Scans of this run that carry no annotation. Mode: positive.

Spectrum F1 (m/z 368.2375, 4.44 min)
93.068=3.9 98.019=4.6 99.043=5.1 131.085=4.0 163.110=4.3 170.071=5.2 192.108=4.2 206.108=4.4 211.130=4.4 223.126=4.0 227.098=5.0 233.093=5.1 267.152=4.6 274.225=5.4 278.158=6.7 279.148=4.0 291.127=5.7 292.229=4.0 293.205=4.7 321.196=7.8 325.128=4.0 339.975=4.3 349.196=4.4 353.220=4.0 366.194=4.4 366.223=13.0 366.262=6.0 368.238=100.0

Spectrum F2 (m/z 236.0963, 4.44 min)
93.070=12.5 97.109=21.0 125.093=14.6 133.068=15.9 135.076=15.6 151.047=12.2 152.120=18.9 155.048=18.0 169.068=16.5 170.066=21.6 171.025=14.9 178.122=43.0 181.083=13.7 184.068=15.9 191.037=12.2 193.080=25.0 195.029=13.4 199.131=19.2 209.047=60.7 213.049=13.4 213.104=20.7 219.143=14.0 227.060=35.1 227.095=12.5 228.056=17.7 229.085=15.2 231.053=16.2 236.096=100.0

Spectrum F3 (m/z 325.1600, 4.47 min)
93.066=19.2 99.084=18.6 99.115=16.5 107.083=23.4 129.058=19.2 135.078=18.6 139.071=20.3 149.092=16.8 149.130=20.3 150.068=19.2 154.124=34.4 169.081=17.5 199.108=18.6 214.107=19.2 225.182=18.6 229.078=18.9 235.063=19.2 255.048=17.5 263.160=21.3 266.106=21.0 267.175=16.8 268.090=18.9 289.984=18.9 294.120=26.8 303.668=23.0 310.195=19.6 323.157=17.9 325.163=100.0

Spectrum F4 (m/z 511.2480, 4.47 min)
85.028=14.7 95.047=17.6 149.136=14.9 153.086=14.5 155.040=17.8 163.113=14.9 166.085=14.0 170.071=14.5 171.100=14.0 173.973=14.7 174.092=17.3 179.109=14.2 207.094=17.1 212.103=14.5 213.116=14.2 241.156=15.4 256.076=15.7 266.181=14.2 267.118=27.5 288.140=20.2 298.155=14.9 364.196=16.1 382.095=16.1 477.193=14.2 491.273=14.7 509.236=20.2 509.283=20.5 511.252=100.0

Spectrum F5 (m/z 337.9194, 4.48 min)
111.046=17.0 123.116=11.7 125.099=14.1 135.115=13.4 136.077=13.8 137.095=15.1 178.061=12.1 181.160=18.7 183.140=14.6 190.125=10.9 205.087=13.1 217.115=13.8 219.149=11.9 225.114=11.9 241.055=13.8 249.111=12.9 277.176=14.1 293.173=14.1 294.127=12.6 294.213=12.1 304.186=12.6 309.152=10.9 320.159=11.4 328.166=13.6 330.179=12.6 335.174=12.6 336.168=28.4 337.922=100.0

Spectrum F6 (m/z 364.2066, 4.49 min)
109.102=9.2 123.079=9.8 157.107=10.3 167.066=11.1 174.079=9.4 179.082=10.9 184.119=9.6 191.106=9.8 211.142=11.3 213.162=9.8 220.935=10.7 255.128=13.3 280.152=24.0 289.190=12.0 290.188=9.6 299.211=9.6 313.207=10.7 317.147=9.8 319.938=9.4 322.664=9.4 331.232=13.1 333.155=15.4 340.015=9.9 345.269=9.4 353.209=9.4 362.238=12.8 362.308=11.4 364.207=100.0

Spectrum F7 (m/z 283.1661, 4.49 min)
107.046=92.7 107.086=58.2 123.116=40.0 133.064=42.7 135.113=60.0 144.047=40.9 147.036=51.8 147.078=48.2 155.068=43.6 157.082=39.1 157.114=37.3 184.070=56.3 191.100=47.2 206.094=66.3 209.076=41.8 213.040=38.2 215.090=54.5 216.921=45.4 225.109=51.8 237.177=52.7 247.049=47.2 250.874=51.8 252.108=50.0 263.079=55.5 264.159=56.3 267.101=45.4 275.106=56.3 283.165=100.0

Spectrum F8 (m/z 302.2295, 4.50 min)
95.080=23.3 97.097=34.9 111.121=21.4 125.090=56.3 133.097=24.6 137.061=46.0 153.124=31.6 165.964=27.9 184.092=28.8 191.174=27.9 198.060=20.0 215.058=21.9 215.093=21.4 229.127=27.0 230.095=27.0 235.064=32.6 239.164=24.2 247.086=20.9 261.150=21.4 273.112=28.8 281.097=26.5 282.172=24.2 284.104=24.2 284.221=100.0 285.085=24.2 285.221=49.8 289.142=23.7 300.314=27.0

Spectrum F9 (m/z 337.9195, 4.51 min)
116.033=11.9 161.081=10.0 173.148=11.1 191.103=8.8 192.114=16.7 193.050=8.6 209.120=10.5 212.089=9.8 229.960=9.4 273.218=12.8 274.170=12.8 275.143=9.4 294.189=9.2 299.117=10.2 300.183=11.7 303.194=10.9 304.231=10.5 306.178=12.1 311.178=11.5 315.172=14.6 320.174=13.4 328.280=12.3 329.146=12.3 336.126=10.7 336.183=27.2 336.223=18.4 336.257=9.6 337.922=100.0

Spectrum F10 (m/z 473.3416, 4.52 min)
107.086=24.2 125.099=10.7 137.061=13.2 176.088=11.9 181.088=10.7 195.105=11.1 209.113=18.2 213.099=11.7 217.121=11.5 223.130=11.7 234.119=10.7 243.061=14.0 251.051=11.1 253.108=12.1 261.121=13.6 264.894=11.1 289.210=13.0 315.165=13.6 319.195=10.9 321.711=11.1 367.181=20.0 405.109=11.9 427.169=11.1 457.247=12.1 457.298=11.1 471.183=11.3 471.256=26.3 473.342=100.0

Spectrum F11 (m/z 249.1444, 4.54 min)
123.117=8.8 151.111=8.1 166.019=5.6 166.052=12.1 170.999=11.1 180.096=20.0 189.092=9.5 190.045=15.8 201.986=12.3 215.085=13.2 223.085=13.0 227.095=10.4 227.131=9.3 231.047=7.9 233.103=14.6 245.064=7.2 249.148=100.0

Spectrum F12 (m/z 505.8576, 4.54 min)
111.044=38.7 225.171=38.1 243.061=40.0 250.973=42.0 256.128=46.5 270.203=40.0 272.160=40.0 277.167=38.1 293.112=48.4 295.150=43.9 314.928=100.0 315.936=45.2 316.194=40.0 319.103=36.1 322.071=38.1 326.185=43.9 335.193=43.9 351.697=49.7 355.109=38.7 407.311=53.6 459.741=49.7 477.147=44.5 477.273=51.0 485.241=81.3 490.282=43.2 503.258=45.8 503.299=46.5 504.307=71.0

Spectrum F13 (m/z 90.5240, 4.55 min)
77.893=11.8 79.017=100.0 88.022=61.2 88.502=22.5 90.521=25.8

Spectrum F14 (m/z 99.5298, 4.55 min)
79.017=92.3 88.001=58.4 88.022=100.0 97.007=89.2 97.027=81.5 98.001=23.1

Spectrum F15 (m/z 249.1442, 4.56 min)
119.083=9.6 135.078=9.0 138.833=8.5 139.079=11.7 149.085=15.7 156.997=13.0 164.086=12.8 165.063=15.5 167.105=11.2 173.093=13.7 175.107=6.3 183.113=7.2 184.022=15.2 188.031=3.1 189.026=6.7 197.064=15.2 198.094=13.0 207.130=3.6 209.054=7.8 228.095=13.5 229.103=8.7 230.093=12.6 231.178=11.7 232.065=3.4 233.121=7.4 233.225=3.4 245.064=8.1 249.145=100.0

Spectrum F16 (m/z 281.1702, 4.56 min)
103.979=39.1 107.049=45.7 120.090=28.3 121.065=34.1 139.058=41.3 141.091=45.7 143.012=48.6 153.092=30.4 155.076=29.7 159.117=34.1 165.084=41.3 171.127=27.5 175.020=28.3 177.130=26.1 191.180=42.0 202.046=36.2 203.015=23.2 219.020=22.5 239.972=23.9 240.120=35.5 241.021=34.1 252.061=42.7 253.045=38.4 263.164=27.5 263.206=37.0 264.172=22.5 270.115=27.5 281.174=100.0

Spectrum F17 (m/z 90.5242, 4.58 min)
78.937=16.9 79.017=100.0 87.966=16.9 88.003=24.9 88.024=84.8

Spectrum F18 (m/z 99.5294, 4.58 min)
79.016=45.1 82.016=75.4 88.007=100.0 88.023=92.6 88.048=11.5 95.963=23.8 97.009=53.3 97.033=58.2 98.007=51.7

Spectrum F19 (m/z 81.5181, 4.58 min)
74.963=22.5 78.901=19.5 79.016=100.0

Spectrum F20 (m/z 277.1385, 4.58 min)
109.108=20.0 118.996=19.0 121.098=14.3 163.095=17.5 164.057=20.6 164.121=20.9 165.086=17.5 166.077=15.2 170.191=14.3 177.867=20.9 193.153=16.5 202.105=23.2 210.931=16.5 212.951=13.0 215.143=13.6 218.049=14.0 222.099=17.8 222.188=17.8 224.082=22.2 231.056=20.9 233.045=14.3 233.133=16.2 241.135=16.8 257.014=13.6 257.094=14.3 259.159=17.8 267.143=20.3 277.141=100.0

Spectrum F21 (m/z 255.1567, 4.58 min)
117.091=18.8 127.142=16.7 135.087=25.8 139.126=22.5 142.976=26.2 149.133=22.1 151.148=23.3 163.067=19.2 169.087=22.5 175.107=17.9 176.088=25.4 182.167=19.2 191.144=51.7 192.142=18.8 195.142=100.0 196.143=34.2 209.212=20.8 210.079=25.0 210.123=20.8 212.083=23.3 212.103=19.2 219.140=23.8 223.067=17.1 227.134=17.1 229.182=19.2 235.204=20.4 237.156=19.2 250.046=20.4

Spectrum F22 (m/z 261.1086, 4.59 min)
151.111=17.7 155.103=12.9 158.996=40.3 165.056=40.3 168.107=31.4 169.079=44.4 183.119=42.7 189.138=32.3 203.066=29.0 207.107=48.4 209.045=45.2 210.105=49.2 222.185=35.5 227.059=43.6 229.100=55.7 231.096=31.4 239.112=46.8 240.144=13.7 243.136=52.4 244.133=49.2 246.736=15.3 249.096=37.1 251.129=38.7 261.109=100.0

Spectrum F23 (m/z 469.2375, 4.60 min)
112.082=15.8 167.071=13.0 171.098=13.5 174.095=12.6 217.127=12.6 226.110=13.2 243.095=13.5 245.129=13.0 255.052=12.6 262.109=14.2 262.141=13.9 267.127=25.3 281.133=21.0 282.129=12.6 291.196=21.7 315.186=13.7 325.111=12.6 367.257=13.2 379.719=14.2 380.223=13.0 389.661=13.5 398.173=15.3 407.203=13.2 425.156=14.8 451.230=15.5 467.221=15.8 467.264=26.0 469.239=100.0

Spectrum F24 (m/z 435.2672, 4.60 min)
107.089=5.7 123.039=5.4 124.050=5.1 127.074=5.7 166.062=5.7 171.135=7.2 177.067=5.7 201.115=7.3 203.068=5.3 206.092=6.3 206.941=5.3 217.156=6.3 227.131=8.7 229.151=6.7 250.153=5.7 291.190=5.7 296.125=6.7 301.187=10.2 321.154=6.8 322.228=6.6 335.193=9.0 366.202=8.6 375.172=6.8 397.242=7.4 399.266=6.0 415.233=5.7 433.259=21.5 435.271=100.0

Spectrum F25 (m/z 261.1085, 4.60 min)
146.065=80.8 147.111=57.7 166.057=91.0 175.110=64.1 180.946=56.4 183.065=73.1 189.155=65.4 197.081=17.9 198.105=100.0 198.180=75.6 198.952=64.1 206.941=61.5 210.111=66.7 215.091=75.6 227.056=53.9 229.097=75.6 230.092=75.6 243.108=93.6 249.115=84.6 251.088=84.6 253.149=21.8

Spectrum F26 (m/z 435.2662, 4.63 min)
121.039=24.2 135.120=23.7 143.086=24.2 171.140=31.6 185.006=24.2 186.050=23.3 205.087=28.4 211.055=25.1 213.154=24.7 246.111=25.1 249.112=24.7 259.044=23.7 276.167=23.7 278.181=23.3 291.003=23.7 295.149=37.2 300.059=28.8 300.114=31.6 314.148=24.7 317.214=27.4 335.184=35.8 352.197=27.9 355.255=24.2 357.246=33.5 365.094=26.5 375.229=27.4 433.160=27.4 433.255=100.0

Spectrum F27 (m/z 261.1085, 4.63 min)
104.957=66.7 107.084=74.1 119.039=80.3 150.022=72.9 177.122=70.4 178.011=53.1 199.165=49.4 201.133=63.0 221.068=64.2 223.284=51.9 229.097=90.1 230.098=43.2 238.177=44.4 239.097=53.1 240.138=71.6 241.108=100.0 249.143=65.4 252.206=65.4 259.076=30.9

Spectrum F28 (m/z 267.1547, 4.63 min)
116.974=16.7 123.117=13.3 133.105=13.3 167.136=12.7 177.136=13.3 186.082=16.4 187.140=13.0 189.007=10.1 191.012=12.1 191.169=10.1 199.162=8.6 205.118=27.1 207.107=8.6 210.114=15.6 221.074=14.7 221.104=14.7 222.987=12.1 225.906=10.7 231.123=8.4 236.124=6.6 245.962=11.2 248.094=22.5 249.115=9.8 249.146=28.8 249.175=14.7 251.199=34.0 263.331=11.2 267.158=100.0

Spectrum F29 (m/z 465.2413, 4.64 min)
125.064=26.5 132.053=27.4 137.131=27.9 149.065=27.9 169.931=33.0 173.038=28.8 183.998=31.2 208.088=31.2 215.123=35.3 237.107=27.0 249.106=27.9 262.176=28.4 267.143=28.4 267.172=33.9 293.231=31.2 306.141=32.1 315.162=32.6 346.120=31.6 361.176=33.0 369.197=37.7 386.692=27.0 394.192=28.8 395.180=27.9 421.151=28.4 422.991=27.9 463.264=57.7 463.365=28.8 465.246=100.0

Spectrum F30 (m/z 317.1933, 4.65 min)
101.059=49.7 111.044=33.0 111.077=18.5 116.871=20.0 122.110=23.6 125.130=17.6 129.054=48.8 135.114=49.4 147.065=20.3 153.075=20.9 153.128=91.5 169.968=20.3 171.136=100.0 172.138=17.3 200.989=17.6 212.190=17.0 236.103=37.6 245.107=19.1 275.143=17.3 281.177=27.3 282.183=17.0 286.098=17.0 289.078=20.9 299.184=50.6 299.267=17.0 300.190=22.1 303.673=18.8 307.144=17.9

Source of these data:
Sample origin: Homo sapiens
Acquired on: maXis
Time: 4 months after first collection (Time2)
Material: hand skin swab
Extract: ethanol-water (1:1)
Method: maXis Impact, ESI positive
Dataset: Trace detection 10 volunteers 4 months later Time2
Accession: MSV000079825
